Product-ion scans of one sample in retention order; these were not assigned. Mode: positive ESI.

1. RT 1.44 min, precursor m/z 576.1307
105.0328 14
174.0233 7
180.0675 9
192.0332 28
210.0429 38
218.0109 22
228.0544 24
236.0230 55
237.0248 6
254.0327 100
255.0366 9
272.0436 27
273.0478 4
278.0325 7
296.0424 9
327.1011 26
328.1060 5
345.1125 27
353.0810 5
358.0614 8
371.0925 10
397.0722 44
398.0781 12
415.0804 78
416.0860 15
453.0295 4
471.0404 5
510.0520 6

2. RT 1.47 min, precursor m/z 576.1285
105.0338 9
174.0216 5
180.0683 5
192.0330 22
193.0371 4
210.0439 33
218.0121 17
228.0535 22
236.0221 53
237.0280 7
254.0330 100
255.0358 12
272.0448 22
273.0486 5
296.0432 5
309.0910 5
327.1014 25
345.1127 23
346.1152 7
353.0807 7
358.0588 4
371.0919 9
397.0707 47
398.0728 10
415.0806 82
416.0846 18
453.0336 5
510.0484 4

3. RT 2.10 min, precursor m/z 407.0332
131.0024 6
163.0049 11
181.0168 9
194.0820 18
199.0272 7
216.0629 100
217.0715 6
244.9739 5
262.9859 11
281.0032 9

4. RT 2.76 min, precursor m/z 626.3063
331.9507 2
384.2712 3
477.9935 2
478.9893 4
540.0057 5
541.0084 11
559.0234 4
622.0272 7
623.0323 100
624.0334 31

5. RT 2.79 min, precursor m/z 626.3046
331.9530 3
477.0009 2
477.9897 3
478.9900 4
540.0094 4
541.0074 12
559.0175 4
622.0299 6
623.0316 100
624.0350 23

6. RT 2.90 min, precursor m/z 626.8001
101.0728 10
175.1191 26
195.0777 10
213.0845 12
226.0819 9
240.0988 6
241.0840 17
243.1070 6
258.1084 9
337.1176 7
354.1375 7
368.2293 9
369.1381 10
385.2559 47
386.2588 11
415.9757 7
466.1633 7
483.1839 9
495.3071 5
500.2126 6
513.3153 16
541.0138 8
542.0034 10
611.2414 7
622.0318 11
623.0345 55
624.0344 100
625.0380 9

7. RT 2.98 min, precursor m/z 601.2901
129.1014 47
136.0765 44
215.1397 100
216.1421 12
229.0879 8
239.1504 17
240.0986 11
240.1349 34
250.1183 16
257.1648 11
292.1285 13
327.0953 8
328.1298 17
329.1291 7
337.1190 9
343.2325 13
351.1681 8
356.1272 15
358.1387 17
367.2096 10
368.1254 12
376.1475 11
386.1305 9
420.1848 11
559.2684 16
574.2758 16
574.7758 9
599.3530 8

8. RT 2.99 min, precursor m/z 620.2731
269.9378 4
274.9340 3
289.9428 6
291.9380 3
329.9569 3
331.9545 11
333.9507 3
349.9619 3
351.9600 8
353.9539 6
373.9637 4
391.9774 4
393.9703 21
395.9669 3
411.9839 3
413.9770 17
415.9749 14
455.9873 21
457.9812 7
475.9942 26
476.9931 3
477.9900 39
478.9879 6
540.0060 100
541.0096 9
558.0176 36
559.0156 7
602.0247 4

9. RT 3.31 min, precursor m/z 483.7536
72.0825 20
118.0871 47
145.0980 21
150.0910 27
153.0668 25
180.1024 29
189.1219 27
195.1142 39
198.1131 23
213.1234 19
216.1232 54
225.1226 51
228.1354 24
243.1349 31
278.1482 71
290.1505 21
306.1436 100
307.1470 25
308.1586 46
318.1442 82
326.1718 20
336.1564 79
337.1613 17
354.1670 84
405.2146 42
417.2122 22
435.2247 27
453.2369 33

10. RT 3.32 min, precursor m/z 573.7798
72.0817 12
84.0455 16
130.0499 93
131.0522 9
147.0758 100
173.1274 10
198.0872 16
204.0863 24
222.0944 11
227.1037 23
235.1065 27
246.1451 24
263.1012 27
265.1189 32
283.1283 29
293.1117 20
311.1251 11
311.1674 10
324.1571 18
400.6863 12
424.6982 13
437.2368 11
489.1995 30
491.2134 11
519.2088 19
537.2114 21
551.2850 10
555.2343 10

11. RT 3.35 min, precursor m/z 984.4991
157.0973 18
185.0914 11
264.1370 5
356.1815 6
378.1668 7
411.1853 22
412.1894 5
437.2389 14
497.2797 5
524.2758 21
525.2831 5
638.3224 8
721.3456 5
722.3505 5
739.3636 8
740.3546 6
800.4088 5
821.4166 10
838.4353 27
839.4351 14
840.4333 6
897.4692 8
898.4722 7
966.5021 5
984.5006 100

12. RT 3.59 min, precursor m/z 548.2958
129.1016 84
136.0752 40
152.0690 12
170.0799 23
188.0898 48
198.1223 17
212.1265 25
226.1174 100
227.1154 22
235.1429 58
237.1565 12
242.1851 11
248.1580 29
263.1375 29
265.1526 53
275.1380 14
283.1634 75
284.1678 17
293.1461 21
301.1750 14
311.1563 11
375.2084 22
389.1793 90
390.1850 20
474.2690 13
502.2643 23
506.2781 18
521.7810 11

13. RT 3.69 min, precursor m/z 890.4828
143.1176 20
171.1121 37
272.1589 14
282.1075 14
300.1183 24
300.1558 46
359.1927 16
387.1849 17
399.1876 25
452.2139 68
470.2260 100
471.2300 22
488.2347 53
541.2633 17
551.2821 19
559.2743 18
569.2924 86
570.2930 30
587.3049 49
588.3060 19
640.3303 28
658.3411 44
659.3380 17
741.3766 17
759.3845 36
760.3922 17
872.4788 23
890.4805 81

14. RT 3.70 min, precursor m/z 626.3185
129.1017 5
136.0756 22
137.0755 3
215.1393 9
239.1503 5
240.1362 7
250.1191 3
275.1501 3
278.1169 2
292.1745 2
320.1711 3
343.2356 3
456.9934 3
477.9919 3
478.9933 5
504.2559 5
540.0123 3
541.0103 10
542.0076 4
559.0192 4
622.0314 4
623.0316 100
624.0335 25

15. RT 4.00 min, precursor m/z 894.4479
86.0961 9
148.0600 17
155.0829 11
185.1650 5
213.1588 11
215.1414 5
247.1287 40
256.1290 18
284.1241 94
285.1255 13
360.2132 9
369.2135 23
383.1968 5
397.2074 62
398.2126 12
468.2841 5
496.2787 29
497.2778 7
564.2773 6
625.3167 5
643.3292 100
644.3356 40
645.3340 5
705.8331 5
742.3965 8
791.4388 7
885.9460 8
886.4421 5

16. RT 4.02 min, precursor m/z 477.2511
86.0974 32
112.0865 18
120.0815 21
134.0612 21
162.0547 21
166.0858 18
175.1186 34
180.0657 37
192.0644 34
200.1397 27
207.0769 31
210.0752 22
219.0771 25
237.0860 23
253.1659 35
279.1711 21
288.2018 34
294.1077 31
305.1593 56
322.1060 22
322.1882 75
323.1897 19
362.1982 20
401.2862 27
435.2300 48
435.2731 100
435.7315 25
436.2737 24

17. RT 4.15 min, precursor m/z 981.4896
129.1021 87
187.1081 100
194.1180 34
200.1387 33
230.1383 44
233.1291 48
261.1241 62
306.1463 32
315.2034 49
424.1881 55
495.2238 40
548.2485 30
560.2433 30
578.2576 36
623.3184 52
725.3263 50
809.4194 52
838.4118 55
883.4310 34
938.9645 32
939.4678 49
939.9734 39
945.4646 28
945.9667 38
953.9683 90
954.4733 97
954.9744 67
955.4778 42

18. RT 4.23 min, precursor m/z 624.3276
393.9719 3
455.9862 2
475.9935 3
477.9893 4
540.0055 12
558.0168 5
622.0284 100

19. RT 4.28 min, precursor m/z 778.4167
116.0730 8
136.0751 98
169.1335 27
181.0960 46
182.0970 8
188.0701 9
197.1271 21
258.0750 7
258.1091 14
264.1335 16
275.1020 29
292.1291 100
293.1307 22
326.1676 9
367.2384 7
421.1724 55
568.3347 24
568.8302 16
569.3381 10
573.3210 9
617.2907 10
633.3613 11
720.8859 8
721.3865 12
730.3840 10
769.4302 17
770.4332 11
778.4148 38

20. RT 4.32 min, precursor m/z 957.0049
129.1022 27
187.1085 31
199.1804 27
200.1387 10
229.0934 12
233.1301 20
261.1245 23
315.2038 14
333.0621 100
334.0666 17
341.2199 13
357.1505 22
424.1906 19
472.2827 11
495.2289 13
504.2196 16
583.3180 18
617.2990 12
623.3187 25
713.3613 17
730.3821 24
809.4195 24
810.4167 10
843.4749 12
844.4681 11
883.4373 15
884.4376 11
957.0045 24

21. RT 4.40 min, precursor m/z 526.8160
70.0662 36
86.0975 16
127.0868 44
132.1010 14
155.0809 64
183.1487 100
211.1447 36
245.1829 14
254.1546 20
283.1676 21
313.6929 32
317.1980 20
331.1955 15
342.2034 100
342.2381 27
342.7052 41
356.1997 36
382.2565 19
390.7293 83
391.2296 49
393.2269 16
404.7269 87
405.2283 61
405.7320 14
410.2513 52
439.2759 18
447.2694 13
467.2722 47

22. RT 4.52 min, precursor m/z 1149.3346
120.0806 47
136.0727 43
187.1074 91
229.0908 44
233.1286 92
261.1263 57
315.2016 63
370.1391 38
405.2156 49
410.2514 41
424.1928 82
623.3195 45
809.4131 38
810.4158 60
883.4294 42
1069.5427 100
1070.5310 62

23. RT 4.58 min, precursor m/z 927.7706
70.0665 7
159.0916 14
183.1497 44
188.0701 46
205.0967 30
206.1004 7
211.1444 44
212.1040 25
313.1386 7
318.1807 20
415.2347 100
416.2377 21
417.2416 6
546.2734 6
605.2561 9
683.2689 7
690.3456 5
700.3295 6
713.2783 12
718.3410 17
719.3493 8
731.2877 6
796.3543 8
826.3646 15
827.3567 7
844.3725 7
845.4016 6
880.4018 9

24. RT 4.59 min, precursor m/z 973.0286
229.1550 73
230.1394 23
258.1076 22
327.1705 32
355.1651 28
357.1792 44
367.1648 37
385.1757 42
483.2244 28
513.2330 32
612.2645 40
624.2671 23
624.8750 30
642.2801 66
643.2784 24
882.5223 21
930.5062 33
931.0072 43
931.5097 26
937.0016 23
939.5403 60
940.5388 25
945.5122 97
946.0122 100
946.5135 63
947.0151 26
963.5234 20
964.0276 20

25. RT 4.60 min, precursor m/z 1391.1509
183.1482 12
211.1437 17
313.1379 12
318.1822 8
415.2343 100
416.2375 27
546.2751 13
605.2593 9
713.2789 14
718.3494 17
719.3445 9
796.3455 10
826.3603 20
827.3605 10
844.3710 9
1349.1322 11
1349.6342 8
1363.6315 33
1364.1392 33
1364.6404 25
1365.1366 23
1365.6490 9
1373.1497 8
1381.6619 10
1382.1398 14
1382.6466 12
1383.1426 9
1391.1550 59

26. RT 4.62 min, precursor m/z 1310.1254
141.1013 3
183.1481 4
211.1433 10
256.1300 4
318.1814 3
403.1966 3
415.2339 48
416.2371 10
419.1945 4
490.2311 4
534.2202 9
546.2739 7
587.2460 5
605.2561 20
606.2593 6
647.3073 4
690.3457 14
691.3455 3
700.3310 6
718.3410 37
719.3428 14
929.4371 7
1102.5123 5
1103.0192 5
1139.5774 4
1207.5796 3
1208.0785 4
1310.1246 100

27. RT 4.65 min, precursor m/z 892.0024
101.0716 29
136.0754 48
169.1327 35
197.1283 23
229.1544 85
230.1125 27
241.0836 14
249.1598 66
258.1088 69
277.1548 41
292.1281 33
310.2108 12
405.2135 100
406.2172 16
421.1699 23
449.1658 14
534.2560 78
535.2581 29
624.8751 45
625.3763 28
625.8781 13
686.3989 20
730.3782 18
753.4283 14
843.4614 18
882.5199 29
883.5170 17
892.0017 100

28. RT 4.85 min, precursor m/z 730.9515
70.0673 7
86.0977 21
120.0792 8
136.0740 8
169.1335 100
170.1352 10
183.1478 20
197.1284 90
198.1291 12
211.1430 16
226.1191 8
231.1697 20
310.2161 17
367.2363 13
441.3055 14
461.2701 11
510.8009 24
511.2997 11
545.3322 9
559.3265 25
559.8306 25
560.3279 8
602.3821 9
615.8693 23
616.3721 22
672.4166 15
672.9144 14
730.9546 33

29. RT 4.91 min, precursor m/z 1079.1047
211.1418 25
230.1381 36
231.1703 25
258.1079 28
327.1725 34
355.1647 44
357.1800 76
367.1650 53
385.1768 68
441.3063 87
483.2232 34
495.2232 32
513.2328 58
514.2377 23
612.2661 69
624.2697 35
642.2780 100
643.2773 36
730.9549 22
1036.5837 27
1037.0811 29
1051.5869 82
1052.0874 83
1052.5870 61
1053.0870 32
1069.5988 24
1070.0979 24
1079.1025 27

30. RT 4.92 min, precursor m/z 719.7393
70.0661 25
86.0968 61
136.0749 31
169.1330 41
183.1493 39
194.1165 34
196.1342 28
211.1447 23
230.1391 43
231.1704 100
258.1091 24
327.1708 52
339.1705 33
355.1640 41
356.1641 28
357.1818 83
367.1666 58
368.1691 26
375.1923 36
385.1781 58
483.2226 40
495.2207 27
513.2357 39
612.2656 45
624.2639 27
642.2761 65
683.3970 26
711.3934 35

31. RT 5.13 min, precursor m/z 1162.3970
120.0807 74
136.0749 80
169.1338 88
197.1285 71
211.1444 50
216.1233 53
226.1192 41
231.1720 51
234.1324 43
258.1077 54
291.1685 39
292.1295 61
311.1977 43
321.1819 47
339.1873 46
395.2301 40
421.1739 63
441.3079 85
615.8723 55
672.4095 41
730.9541 97
731.4556 90
1052.6235 42
1094.6685 55
1095.6725 44
1132.6224 50
1151.6912 100
1152.6968 85

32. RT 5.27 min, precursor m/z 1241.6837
197.1282 39
231.1695 44
233.1271 44
421.1746 39
441.3064 100
649.3215 73
649.8224 61
722.8527 43
730.9530 93
731.4547 78
734.3752 71
734.8749 58
779.3988 50
779.8971 39
807.9067 77
808.4095 59
864.4508 90
864.9516 77
865.4520 53
920.9942 65
921.4951 65
1094.6747 59
1131.0751 74
1131.5781 95
1132.0795 57
1151.6943 93
1152.6989 64
1241.6838 54

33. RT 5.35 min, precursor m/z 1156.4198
86.0973 47
120.0809 74
136.0767 64
167.0813 38
169.1340 51
183.1487 35
185.0922 54
197.1294 70
211.1433 45
217.1342 100
226.1552 48
231.1702 62
233.0955 93
245.1290 74
261.0924 74
292.1310 38
296.1594 44
326.1732 41
328.1664 48
395.2258 62
441.3072 36
673.3393 42
714.3835 46
730.9542 63
731.4538 51
1094.6786 39
1151.6935 77
1152.7009 52

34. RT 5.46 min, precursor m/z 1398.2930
183.1478 24
231.1702 25
339.2041 27
342.1823 20
395.1907 20
413.2066 25
441.3086 49
470.2454 21
508.2799 21
526.2803 26
541.2860 29
557.3088 20
688.3468 26
730.9549 28
731.4531 22
801.4324 33
898.5500 16
914.5219 35
915.5159 19
1077.5801 16
1094.6771 21
1095.6733 16
1117.9114 18
1118.2451 19
1151.6917 38
1152.6978 40
1264.7805 16
1398.2832 100

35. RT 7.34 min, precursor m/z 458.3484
158.1152 8
172.1340 9
174.0773 7
230.1369 75
231.1408 7
286.2014 88
287.2080 16
342.2639 100
343.2679 21
344.2673 7
346.2182 5
458.3458 27

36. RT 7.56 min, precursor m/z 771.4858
135.0043 2
184.0738 14
771.4840 100

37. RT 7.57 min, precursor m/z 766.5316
133.0858 97
177.1128 37
247.2052 81
248.2135 20
291.2321 100
335.2570 25
749.4980 37
750.5091 28
766.5229 66

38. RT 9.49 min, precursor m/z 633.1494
223.0633 3
225.0439 4
226.0433 3
227.0394 2
286.0101 2
287.0074 2
299.0617 4
300.0586 3
301.0613 4
355.0681 4
356.0662 3
357.0680 6
359.0255 2
633.1492 100

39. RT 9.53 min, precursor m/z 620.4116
247.9294 5
269.9392 3
289.9431 9
290.9294 3
291.9368 3
311.9468 5
329.9584 3
331.9521 14
349.9699 3
351.9588 7
352.9411 3
353.9488 4
371.9680 6
373.9600 3
391.9715 4
393.9681 17
413.9769 15
415.9707 9
455.9876 17
457.9878 5
475.9948 26
477.9882 31
478.9963 4
540.0040 100
541.0090 9
558.0154 32
559.0186 4
620.4116 12

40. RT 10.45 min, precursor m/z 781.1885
184.0715 4
355.0690 2
356.0735 2
357.0732 3
360.0323 2
361.0207 2
781.1895 100

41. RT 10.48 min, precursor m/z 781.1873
184.0741 5
284.8134 5
355.0727 3
356.0701 4
781.1870 100

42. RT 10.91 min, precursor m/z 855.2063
295.8926 3
299.0583 2
355.0709 3
855.2059 100

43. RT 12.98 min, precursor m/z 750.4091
152.9665 5
173.9915 7
203.0528 4
295.8974 8
317.8799 7
693.3633 4
709.2913 4
709.3774 100
710.3835 52
711.3820 48
712.3890 15
713.3902 4

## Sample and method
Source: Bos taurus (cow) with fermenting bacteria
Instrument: maXis
Material: yogurt
Method: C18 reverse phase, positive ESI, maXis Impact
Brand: Oikos
Extract: ethanol-water (19:1)
Title: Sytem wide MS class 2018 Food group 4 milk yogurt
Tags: yogurt, milk, food, GFOP
